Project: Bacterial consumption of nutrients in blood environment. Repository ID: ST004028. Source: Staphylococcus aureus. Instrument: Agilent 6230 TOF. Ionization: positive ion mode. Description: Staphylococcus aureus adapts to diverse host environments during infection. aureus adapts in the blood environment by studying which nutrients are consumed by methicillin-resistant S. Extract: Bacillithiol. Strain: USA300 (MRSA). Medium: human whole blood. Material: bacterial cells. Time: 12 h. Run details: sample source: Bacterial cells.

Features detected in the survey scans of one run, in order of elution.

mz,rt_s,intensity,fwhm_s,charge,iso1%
351.182,1361,8.0e3,5,-,-
241.097,1362,3.6e4,16,-,-
263.095,1362,2.1e4,40,-,-
322.190,1362,1.5e4,4,-,-
270.115,1362,1.4e4,14,-,-
278.199,1363,1.7e4,15,-,-
113.046,1363,1.0e4,30,-,-
295.155,1364,4.5e4,282,-,-
337.053,1364,1.2e4,34,-,-
276.990,1364,9.4e3,17,-,-
224.110,1364,8.6e3,14,-,-
362.981,1364,8.6e3,20,-,-
115.044,1365,3.5e4,6,-,-
232.152,1365,9.5e3,7,-,-
235.120,1366,1.8e4,9,-,-
159.012,1367,2.1e4,16,-,-
205.061,1367,1.8e4,7,-,-
327.134,1367,1.5e4,16,-,-
323.158,1367,1.1e4,91,-,-
312.154,1367,1.0e4,6,-,-
232.107,1368,1.7e4,26,-,-
277.131,1368,1.3e4,15,-,-
158.010,1369,8.9e3,56,-,-
192.075,1370,1.4e4,9,-,-
236.121,1370,1.1e4,6,-,-
254.118,1370,9.7e3,16,-,-
293.134,1372,3.1e4,170,-,-
272.103,1372,1.1e4,65,-,-
325.154,1372,9.8e3,12,-,-
241.096,1373,3.4e4,7,-,-
233.082,1373,1.8e4,25,-,-
276.088,1373,9.4e3,20,-,-
132.080,1374,3.1e4,64,-,-
196.096,1374,1.7e4,67,-,-
322.184,1374,1.5e4,9,-,-
273.087,1374,1.1e4,13,-,-
240.126,1374,1.1e4,17,-,-
323.161,1374,9.9e3,11,-,-
212.102,1374,9.9e3,12,-,-
291.110,1375,1.1e4,10,-,-
